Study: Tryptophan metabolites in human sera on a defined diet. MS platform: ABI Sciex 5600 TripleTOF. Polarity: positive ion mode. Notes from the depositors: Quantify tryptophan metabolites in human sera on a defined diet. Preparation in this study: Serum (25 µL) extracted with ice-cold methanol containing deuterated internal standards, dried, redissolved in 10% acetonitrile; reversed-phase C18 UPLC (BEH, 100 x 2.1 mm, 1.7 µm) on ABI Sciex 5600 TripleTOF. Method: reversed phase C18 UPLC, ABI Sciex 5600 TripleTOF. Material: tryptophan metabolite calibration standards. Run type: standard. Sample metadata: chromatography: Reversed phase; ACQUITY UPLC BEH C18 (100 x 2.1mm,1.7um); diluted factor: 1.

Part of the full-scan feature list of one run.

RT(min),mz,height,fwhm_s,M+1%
1.84,96.670,1.1e2,32,-
1.84,125.071,1.0e2,41,-
1.84,81.076,1.0e2,64,-
1.84,268.136,9.6e1,37,-
1.84,242.283,6.6e1,34,-
1.84,100.048,6.2e1,60,-
1.88,128.079,2.2e2,53,-
1.88,113.143,1.8e2,25,-
1.88,115.950,1.7e2,37,-
1.88,141.178,1.3e2,51,-
1.88,114.065,1.0e2,34,-
1.88,176.032,9.6e1,55,-
1.88,56.945,7.7e1,60,-
1.92,137.074,2.4e2,14,-
1.92,100.084,2.3e2,48,-
1.92,147.128,2.3e2,34,-
1.92,173.098,2.3e2,48,-
1.92,101.949,2.3e2,41,-
1.92,230.918,2.3e2,14,-
1.92,210.961,2.2e2,14,-
1.92,246.891,2.2e2,57,-
1.92,139.053,2.2e2,14,-
1.92,227.167,2.2e2,18,-
1.92,153.144,2.2e2,9,-
1.92,194.138,2.1e2,18,-
1.92,141.083,2.1e2,25,-
1.92,193.144,2.1e2,30,-
1.92,115.097,2.0e2,55,-
1.92,281.086,2.0e2,34,-
1.92,133.942,1.8e2,46,-
1.92,174.000,1.8e2,39,-
1.92,247.920,1.8e2,14,-
1.92,182.982,1.7e2,32,-
1.92,121.039,1.7e2,76,-
1.92,191.126,1.7e2,14,-
1.92,181.952,1.6e2,28,-
1.92,230.130,1.6e2,48,-
1.92,111.091,1.5e2,30,-
1.92,221.143,1.5e2,18,-
1.92,253.984,1.5e2,53,-
1.92,138.069,1.4e2,39,-
1.92,219.924,1.4e2,34,-
1.92,111.054,1.4e2,48,-
1.92,195.196,1.4e2,44,-
1.92,128.044,1.4e2,39,-
1.92,122.071,1.3e2,12,-
1.92,257.280,1.3e2,14,-
1.92,131.943,1.3e2,14,-
1.92,148.993,1.3e2,23,-
1.92,93.077,1.2e2,30,-
1.92,154.102,1.2e2,39,-
1.92,197.982,1.2e2,14,-
1.92,217.028,1.2e2,39,-
1.92,121.077,1.2e2,25,-
1.92,116.938,1.1e2,62,-
1.92,174.097,1.1e2,53,-
1.92,105.080,1.0e2,7,-
1.92,104.079,1.0e2,62,-
1.92,127.065,9.8e1,30,-
1.92,163.093,9.7e1,32,-
1.92,255.263,9.7e1,14,-
1.92,190.129,8.9e1,18,-
1.92,359.340,7.9e1,14,-
1.92,79.060,7.8e1,14,-
1.96,87.051,1.1e2,41,-
1.96,167.125,1.1e2,23,-
2.00,220.136,2.3e2,30,-
2.00,151.938,2.3e2,18,-
2.00,163.957,2.2e2,55,-
2.00,148.950,2.2e2,25,-
2.00,160.113,2.1e2,11,-
2.00,369.362,2.1e2,34,-
2.00,111.126,2.0e2,16,-
2.00,129.067,2.0e2,25,-
2.00,381.330,1.8e2,28,-
2.00,125.978,1.8e2,28,-
2.00,121.113,1.7e2,21,-
2.00,145.049,1.7e2,48,-
2.00,139.091,1.6e2,16,-
2.00,186.005,1.6e2,18,-
2.00,239.117,1.5e2,21,-
2.00,127.160,1.5e2,28,-
2.00,209.963,1.4e2,41,-
2.00,221.179,1.4e2,60,-
2.00,349.336,1.4e2,18,-
2.00,137.004,1.3e2,28,-
2.00,133.114,1.3e2,23,-
2.00,172.152,1.3e2,25,-
2.00,102.100,1.3e2,60,-
2.00,260.894,1.2e2,18,-
2.00,199.192,1.1e2,18,-
2.00,105.944,1.1e2,34,-
2.00,120.093,1.1e2,64,-
2.00,129.112,1.1e2,25,-
2.00,265.900,1.0e2,37,-
2.00,184.982,1.0e2,14,-
2.00,91.513,9.0e1,30,-
2.00,88.083,5.9e1,64,-
2.03,130.098,1.6e2,32,-
2.03,234.121,1.3e2,60,-
2.03,57.938,5.0e1,34,-
2.07,132.078,2.4e2,21,-
2.07,286.955,2.3e2,18,-
2.07,154.982,2.3e2,14,-
2.07,160.980,2.2e2,44,-
2.07,195.137,2.2e2,16,-
2.07,354.364,2.0e2,32,-
2.07,175.057,2.0e2,23,-
2.07,155.195,1.9e2,32,-
2.07,103.046,1.9e2,11,-
2.07,95.980,1.9e2,21,-
2.07,144.116,1.9e2,67,-
2.07,234.972,1.9e2,7,-
2.07,94.072,1.8e2,14,-
2.07,180.084,1.8e2,41,-
2.07,176.950,1.8e2,16,-
2.07,100.120,1.8e2,14,-
2.07,243.995,1.7e2,37,-
2.07,212.905,1.7e2,76,-
2.07,278.944,1.6e2,25,-
2.07,158.483,1.5e2,16,-
2.07,143.952,1.5e2,28,-
2.07,137.110,1.4e2,21,-
2.07,146.074,1.4e2,9,-
2.07,109.038,1.3e2,28,-
2.07,127.124,1.2e2,25,-
2.07,122.093,1.1e2,28,-
2.07,177.992,1.1e2,14,-
2.07,123.092,1.1e2,74,-
2.07,135.130,8.7e1,53,-
2.11,60.048,2.2e2,46,-
2.11,207.972,1.3e2,46,-
2.11,75.950,1.3e2,57,-
2.11,73.069,5.5e1,16,-
2.15,147.967,2.4e2,39,-
2.15,185.115,2.3e2,14,-
2.15,116.982,2.3e2,30,-
2.15,114.101,2.1e2,25,-
2.15,217.026,2.0e2,16,-
2.15,206.113,1.9e2,16,-
2.15,112.086,1.9e2,53,-
2.15,367.345,1.9e2,53,-
2.15,133.043,1.7e2,16,-
2.15,158.134,1.7e2,55,-
2.15,158.019,1.7e2,30,-
2.15,225.150,1.6e2,18,-
2.15,193.939,1.5e2,57,-
2.15,95.093,1.4e2,60,-
2.15,168.087,1.4e2,12,-
2.15,153.071,1.4e2,34,-
2.15,151.127,1.4e2,21,-
2.15,185.946,1.4e2,44,-
2.15,253.212,1.2e2,18,-
2.15,247.923,1.2e2,12,-
2.15,188.112,1.1e2,28,-
2.15,179.128,1.0e2,21,-
2.15,103.967,1.0e2,37,-
2.15,119.097,9.1e1,14,-
2.15,132.115,9.0e1,25,-
2.15,188.959,8.6e1,18,-
2.15,169.927,8.2e1,37,-
2.15,102.063,6.3e1,14,-
2.19,187.002,1.0e2,14,-
2.19,128.045,9.6e1,14,-
2.19,116.118,5.9e1,18,-
2.19,62.994,5.8e1,28,-
2.23,172.115,1.4e2,80,-
2.26,188.000,5.4e1,21,-
2.30,211.132,1.4e2,25,-
2.30,197.929,8.3e1,21,-
2.30,142.101,7.8e1,30,-
2.46,190.128,5.1e1,14,-
2.46,55.057,4.6e1,14,-
2.49,235.198,2.3e2,21,-
2.49,141.995,2.1e2,14,-
2.49,383.342,2.1e2,14,-
2.49,185.946,2.1e2,11,-
2.49,193.143,2.0e2,18,-
2.49,279.192,1.9e2,18,-
2.49,181.952,1.9e2,57,-
2.49,96.053,1.9e2,14,-
2.49,139.977,1.6e2,9,-
2.49,351.350,1.6e2,115,-
2.49,221.180,1.6e2,16,-
2.49,193.938,1.5e2,41,-
2.49,197.983,1.5e2,18,-
2.49,138.070,1.5e2,12,-
2.49,234.890,1.5e2,60,-
2.49,147.058,1.4e2,16,-
2.49,158.097,1.4e2,21,-
2.49,133.962,1.3e2,14,-
2.49,163.091,1.3e2,32,-
2.49,113.073,1.3e2,9,-
2.49,293.894,1.2e2,14,-
2.49,211.167,1.2e2,16,-
2.49,195.197,1.1e2,14,-
2.49,466.511,1.1e2,30,-
2.49,105.079,1.1e2,12,-
2.49,166.102,1.0e2,14,-
2.49,167.972,9.9e1,30,-
